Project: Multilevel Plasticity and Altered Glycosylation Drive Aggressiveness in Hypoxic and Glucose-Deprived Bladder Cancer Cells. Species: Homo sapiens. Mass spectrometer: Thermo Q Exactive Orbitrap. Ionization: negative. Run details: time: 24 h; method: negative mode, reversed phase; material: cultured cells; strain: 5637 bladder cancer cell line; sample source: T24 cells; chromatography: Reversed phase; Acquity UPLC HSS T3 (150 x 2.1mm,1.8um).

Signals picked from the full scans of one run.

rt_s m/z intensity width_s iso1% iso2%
5 123.9012 6.2e5 42 - -
25 146.9380 5.1e6 37 - -
25 240.9114 1.9e6 41 - -
25 195.9679 1.0e6 42 - -
27 195.9062 6.2e5 42 - -
29 180.9186 6.4e5 40 - -
35 224.9091 4.1e6 42 - -
39 158.9781 4.0e6 9 12 13
39 96.9591 3.7e6 41 - -
39 215.8687 1.5e6 42 - -
39 224.9214 1.1e6 41 - -
39 217.8658 9.4e5 41 - -
39 275.9069 8.3e5 9 - -
39 175.9684 6.5e5 7 - -
42 206.9728 4.5e6 5 4 -
42 129.9750 4.0e6 6 - -
42 146.9653 3.0e6 8 - -
42 226.9662 1.3e6 5 - -
42 145.0976 7.2e5 5 - -
42 180.9815 5.7e5 7 - -
43 326.9043 2.2e6 5 7 -
43 242.9440 1.9e6 6 - -
43 258.9165 1.5e6 6 - -
43 378.9195 1.2e6 5 - -
43 365.8890 1.1e6 6 - -
43 333.9392 9.1e5 4 - -
43 514.8945 8.3e5 5 - -
43 446.9072 8.1e5 5 - -
43 254.9175 7.0e5 5 - -
43 582.8823 6.9e5 5 - -
43 401.9268 6.6e5 4 - -
43 265.9513 6.3e5 4 - -
43 433.8767 6.3e5 5 - -
45 452.9242 1.9e7 5 8 3
45 520.9116 1.4e7 5 9 -
45 588.8995 1.0e7 5 10 -
45 394.8918 4.7e6 5 9 -
45 656.8873 4.6e6 5 - -
45 740.8493 3.3e6 5 - -
45 724.8752 2.9e6 5 - -
45 792.8628 1.5e6 5 - -
45 462.8800 1.4e6 5 10 -
45 530.8676 1.0e6 5 - -
45 598.8557 9.5e5 5 - -
45 410.8659 9.2e5 5 - -
45 393.8949 7.1e5 5 - -
45 666.8435 6.7e5 5 - -
46 112.9847 8.6e7 6 2 1
46 248.9610 4.8e7 5 5 2
46 316.9487 4.2e7 5 5 2
46 384.9365 2.5e7 5 6 3
46 180.9727 1.6e7 5 3 -
46 468.8979 1.2e7 4 - -
46 536.8857 1.1e7 4 - -
46 332.9229 9.4e6 4 - -
46 400.9103 9.1e6 4 - -
46 604.8735 8.5e6 4 - -
46 264.9351 5.5e6 4 - -
46 672.8614 4.6e6 4 - -
46 128.9587 2.2e6 4 - -
46 196.9468 7.7e5 4 - -
46 113.9798 6.0e5 5 - -
47 102.9558 2.7e6 5 - -
47 104.9529 9.4e5 4 - -
48 140.0111 1.3e6 7 - -
48 131.0454 1.1e6 4 - -
48 132.8670 7.2e5 5 - -
49 146.0452 4.4e7 5 6 -
49 215.0328 3.0e7 5 7 34
49 92.9269 2.2e7 6 - -
49 96.9685 1.8e7 4 - -
49 132.0294 1.8e7 6 5 -
49 94.9240 1.5e7 5 - -
49 168.0426 1.2e7 7 4 -
49 124.0065 1.1e7 6 3 4
49 218.0355 9.7e6 6 - -
49 204.0043 8.0e6 5 - -
49 225.9866 4.2e6 5 - -
49 181.9657 3.3e6 5 - -
49 220.0326 3.3e6 6 - -
49 128.0345 3.2e6 7 - -
49 189.9887 3.0e6 5 - -
49 108.9010 2.7e6 5 - -
49 266.0054 2.5e6 6 - -
49 96.9211 2.4e6 5 - -
49 110.8980 1.7e6 5 - -
49 270.8462 1.6e6 7 - -
49 272.8434 1.5e6 7 - -
49 330.8022 1.0e6 5 - -
49 130.0614 9.8e5 5 - -
49 211.9709 8.5e5 5 - -
49 88.0393 7.8e5 5 - -
49 197.9700 7.7e5 5 - -
49 345.9462 7.5e5 3 - -
49 234.8692 6.7e5 9 - -
49 337.9953 6.3e5 6 - -
49 395.9542 6.2e5 6 - -
49 118.0500 6.1e5 5 - -
49 286.8201 6.0e5 5 - -
49 197.7325 5.9e5 12 - -
51 154.9276 1.3e7 12 - -
51 156.9247 4.2e6 12 - -
51 212.8869 3.4e6 10 - -
51 308.0996 2.3e6 6 12 -
51 78.9579 2.1e6 9 - -
51 80.9737 2.0e6 9 - -
51 229.0121 1.8e6 14 - -
51 280.0364 1.8e6 11 - -
51 332.8467 1.1e6 10 - -
51 243.9666 1.0e6 6 - -
51 251.9896 1.0e6 7 - -
51 82.9708 1.0e6 9 - -
51 170.9017 9.5e5 11 - -
51 136.9169 9.2e5 11 - -
51 313.0452 7.4e5 12 - -
51 334.8437 6.5e5 11 - -
51 199.7944 5.7e5 9 - -
52 132.9455 5.7e6 9 - -
52 134.9425 2.0e6 11 - -
52 259.8089 1.2e6 9 - -
52 257.8118 1.1e6 7 - -
52 276.8847 6.2e5 11 - -
53 197.8078 1.9e8 12 2 48
53 195.8110 1.6e8 12 - -
53 201.8018 1.9e7 12 3 8
53 193.8155 9.1e6 12 - -
53 135.0304 5.3e6 5 - -
53 196.8113 3.4e6 11 - -
53 147.0292 1.3e6 6 - -
53 320.0633 9.5e5 4 - -
53 221.8347 8.1e5 24 - -
53 199.7953 7.1e5 11 - -
53 199.7970 6.4e5 9 - -
54 89.0233 3.2e6 4 5 -
54 161.8418 2.9e6 9 9 53
54 274.8879 1.8e6 12 - -
54 154.8979 1.2e6 23 - -
54 224.8664 9.3e5 6 - -
54 158.9196 8.6e5 12 - -
54 156.8950 7.5e5 22 - -
54 160.9168 6.9e5 9 - -
56 96.9685 2.9e7 7 - -
56 144.8690 2.9e6 12 - -
56 146.8661 2.8e6 10 - -
56 159.8446 2.1e6 14 12 -
56 206.8698 1.6e6 11 - -
56 208.8669 1.1e6 10 - -
56 148.8631 1.0e6 10 - -
56 130.9245 9.4e5 11 - -
56 130.8884 7.7e5 11 - -
56 128.8913 7.1e5 11 - -
57 160.8416 4.8e7 15 - -
57 162.8386 4.5e7 14 - -
57 164.8356 1.5e7 18 3 11
57 216.9285 4.3e6 12 - -
57 194.9465 4.2e6 12 - -
57 176.9356 3.2e6 11 - -
57 158.8462 2.9e6 13 - -
57 222.8424 1.7e6 13 16 61
57 198.9177 1.5e6 12 - -
57 314.9063 1.2e6 11 - -
57 284.8432 1.1e6 11 - -
57 336.8883 1.0e6 11 - -
57 268.8709 6.2e5 9 - -
57 192.8812 6.0e5 9 - -
58 78.9579 2.4e6 9 - -
59 216.9193 1.8e6 9 - -
61 96.9592 1.0e7 8 - -
61 154.9182 1.2e6 12 - -
61 186.8653 1.1e6 23 - -
61 119.9461 1.0e6 13 - -
62 168.9486 1.0e6 19 - -
62 186.8560 5.9e5 15 - -
63 255.8228 3.1e6 12 - -
63 257.8198 3.0e6 12 - -
63 259.8169 9.7e5 13 - -
63 164.9565 7.6e5 18 - -
63 228.0646 7.5e5 19 - -
65 102.9558 9.1e5 17 - -
67 209.8339 4.5e6 16 - -
67 177.8445 1.7e6 16 - -
67 179.8416 1.6e6 16 - -
67 91.0026 7.4e5 116 - -
68 205.8398 1.6e7 14 - -
68 207.8368 1.5e7 16 - -
68 189.8704 1.9e6 14 - -
68 203.8444 9.2e5 14 - -
68 265.8518 6.5e5 38 - -
70 187.8734 3.1e6 14 - -
70 197.9023 2.4e6 39 - -
70 161.8494 1.7e6 14 4 99
70 125.8724 1.7e6 15 - -
70 157.8625 1.5e6 25 - -
70 122.8934 1.4e6 372 - -
70 127.8695 9.8e5 15 - -
70 159.8596 8.5e5 27 - -
71 241.8926 6.5e5 13 - -
74 215.8687 3.1e6 13 - -
74 217.8658 1.9e6 13 - -
74 219.8457 8.9e5 36 - -
74 199.8993 8.1e5 13 - -
74 179.9360 7.9e5 54 - -
74 225.8976 6.4e5 13 - -
75 235.9266 7.4e5 50 - -
77 306.0777 2.6e7 5 11 4
77 151.0256 1.3e7 4 - -
77 135.0306 1.3e7 6 6 1
77 178.9202 3.0e6 5 - -
77 213.8894 2.8e6 5 - -
77 147.0293 2.2e6 8 - -
77 128.0346 2.2e6 5 - -
77 328.0597 1.9e6 4 - -
77 215.8865 1.8e6 5 - -
77 180.0664 1.6e6 4 - -
77 111.0191 1.4e6 5 - -
77 214.8974 1.4e6 4 - -
77 188.9491 1.4e6 5 - -
77 176.9983 1.3e6 6 - -
77 359.9974 1.3e6 4 - -
77 218.9826 1.1e6 6 - -
77 358.9896 1.0e6 4 - -
77 180.9173 1.0e6 4 - -
77 233.9474 8.8e5 5 - -
77 157.0114 7.7e5 8 - -
77 146.9825 6.9e5 4 - -
77 241.9167 6.3e5 4 - -
77 148.0432 6.1e5 4 - -
77 223.9184 5.9e5 4 - -
77 395.9738 5.8e5 4 - -
79 89.0234 7.8e6 8 9 -
79 320.0634 1.1e6 5 - -
79 302.0528 5.6e5 7 - -
81 172.8676 1.3e6 76 - -
85 207.9312 4.2e6 75 - -
85 229.8746 7.1e5 54 - -
87 130.0866 3.3e6 7 7 -
88 267.0744 2.3e6 7 12 -
88 117.0185 1.5e6 8 - -
88 276.0185 1.0e6 7 - -
101 196.8942 8.0e5 127 - -
104 164.0713 9.6e6 4 10 -
104 310.0031 1.4e6 4 - -
104 294.0307 7.2e5 4 - -
106 115.0392 6.6e5 502 - -
109 218.1036 3.3e6 5 - -
115 239.9038 1.2e6 247 - -
115 307.8570 9.7e5 41 - -
118 203.0826 4.2e6 4 11 -
118 342.0888 2.8e6 4 - -
119 198.0327 7.2e7 4 10 32
119 266.0210 2.1e6 5 - -
119 333.9354 1.6e6 5 14 61
119 350.9256 1.4e6 4 - -
119 332.0134 1.2e6 4 - -
119 342.9562 1.2e6 4 - -
119 360.9546 1.1e6 5 - -
119 181.0059 1.0e6 5 - -
119 286.0077 9.8e5 4 - -
119 325.9035 9.8e5 4 12 -
119 162.0556 8.6e5 4 - -
119 352.9225 8.4e5 4 - -
119 304.0184 8.1e5 4 - -
121 178.9775 2.7e7 179 4 1
121 150.9823 8.3e6 220 3 1
121 343.9640 5.2e6 5 14 31
121 327.9917 2.7e6 5 11 34
121 206.9728 2.6e6 110 4 -
121 256.9559 2.0e6 202 - -
121 342.9671 7.7e5 5 - -
121 312.0142 7.2e5 5 - -
121 134.9873 6.2e5 185 - -
121 268.0181 5.6e5 5 - -
122 145.0500 2.2e6 5 - -
129 277.1237 1.5e6 4 - -
133 172.0976 7.3e5 5 - -
140 159.0658 1.1e6 9 - -
143 165.0189 2.0e6 17 9 -
152 186.1134 7.9e6 5 11 -
156 209.0457 8.2e6 8 11 1
156 121.0287 1.2e6 477 8 -
161 131.0706 7.7e5 17 - -
163 173.0817 5.5e6 5 8 -
165 159.1022 1.5e6 7 - -
175 171.0660 1.1e6 11 - -
175 353.0502 1.0e6 5 - -
182 157.0865 8.2e5 18 - -
186 182.9545 6.3e5 233 - -
188 146.9380 6.8e6 106 - -
188 195.9679 9.2e5 203 - -
189 187.0975 1.3e7 7 9 -
189 287.0233 8.3e5 5 - -
190 226.0280 1.8e6 7 10 28
196 240.0438 1.2e6 5 - -
196 210.9499 6.3e5 209 - -
199 228.9606 5.6e6 222 2 -
199 214.1451 1.1e6 5 - -
203 145.0864 3.6e6 9 9 -
206 250.9083 1.2e6 185 - -
215 182.9884 3.6e7 13 3 -
215 112.9847 1.5e7 14 2 -
215 228.9944 7.0e6 13 4 -
215 245.9848 3.5e6 14 4 -
215 366.9857 1.1e6 9 - -
215 296.9824 9.7e5 17 - -
216 132.9911 1.5e6 12 - -
222 201.1132 9.2e5 8 - -
223 159.1022 1.8e6 8 10 -
223 230.1401 1.5e6 10 11 -
225 138.0190 1.4e6 17 - -
225 168.1027 1.1e6 8 - -
225 171.1023 1.0e6 17 10 -
231 228.1609 1.3e6 7 11 -
232 190.9283 8.7e6 336 - -
233 252.9466 6.6e5 192 - -
233 239.0930 6.0e5 8 - -
246 222.9136 5.6e5 255 - -
248 337.8778 8.3e5 202 - -
250 159.1022 8.6e5 9 - -
250 307.8680 6.4e5 304 - -
254 211.0978 1.1e6 9 14 -
254 215.1291 8.8e5 8 - -
258 308.8649 1.8e6 267 - -
259 240.9114 3.5e6 317 - -
261 183.0045 6.9e5 12 - -
262 242.1768 9.7e6 8 14 -
262 188.9330 5.8e5 332 - -
266 171.1024 2.2e6 9 9 -
269 173.1181 6.7e5 8 - -
271 401.0893 1.0e6 9 21 -
274 152.0348 5.7e5 11 - -
278 310.8586 7.7e5 204 - -
278 325.8551 7.6e5 246 - -
279 146.9381 7.6e6 110 2 1
279 320.8874 3.2e6 274 - -
279 175.9592 5.8e5 385 - -
279 230.8825 5.7e5 333 - -
280 102.9478 1.5e6 300 - -
280 103.9193 1.3e6 345 - -
282 351.2190 3.5e6 8 19 -
288 104.9271 8.1e5 283 - -
293 251.0966 3.4e6 9 10 4
297 173.1181 1.1e6 9 - -
303 194.9053 8.1e5 312 - -
304 183.1025 8.5e5 8 - -
305 209.0855 1.9e6 9 9 4
305 221.0823 1.7e6 11 13 -
305 236.9798 1.1e6 25 7 -
314 484.2698 1.5e7 9 23 4
314 501.2602 1.2e6 9 - -
314 474.2411 1.0e6 9 - -
314 630.2010 6.9e5 9 - -
316 241.8995 7.0e6 279 - -
316 223.9122 7.9e5 283 - -
317 224.9091 6.5e6 282 - -
318 146.9381 7.1e6 125 - -
320 299.1987 1.3e6 8 16 -
320 370.8701 5.8e5 203 - -
320 225.9270 5.7e5 107 - -
325 189.8580 1.0e7 344 3 16
325 185.8656 9.7e5 339 - -
326 484.2694 9.1e7 8 23 4
326 501.2600 6.5e6 8 19 4
326 197.8898 6.5e6 308 - -
326 474.2410 5.2e6 9 20 33
326 207.9188 3.1e6 290 - -
326 923.5423 2.7e6 6 47 15
326 153.8995 2.6e6 293 - -
326 584.1950 2.5e6 8 24 5
326 152.9780 2.3e6 51 - -
326 199.8869 2.3e6 292 - -
326 614.2283 2.3e6 9 25 6
326 630.2009 2.2e6 8 21 6
326 170.8705 2.0e6 50 - -
326 180.8994 1.9e6 335 7 34
326 126.8802 1.8e6 37 - -
326 552.2576 1.6e6 9 25 -
326 136.9091 1.4e6 317 - -
326 180.9732 1.3e6 12 - -
326 230.9565 9.7e5 84 - -
326 629.2043 6.6e5 9 - -
326 598.2507 5.8e5 9 35 -
326 141.9119 5.7e5 262 - -
327 424.2486 2.9e6 8 23 -
327 163.9284 1.4e6 276 - -
327 123.9012 1.3e6 308 - -
327 180.9187 1.3e6 276 - -
327 128.8773 1.2e6 16 - -
327 155.8965 8.4e5 274 - -
327 306.9386 7.8e5 222 - -
327 601.1840 6.5e5 9 27 -
329 141.8675 3.0e6 265 3 59
329 159.8782 6.6e5 261 - -
329 206.9219 5.7e5 381 - -
330 187.8610 1.6e7 344 - -
330 239.0602 1.0e6 8 - -
330 294.9832 9.8e5 8 - -
330 355.0300 8.0e5 8 - -
331 214.8802 1.7e7 317 - -
331 216.8773 5.5e6 315 - -
331 168.8867 3.3e6 304 2 31
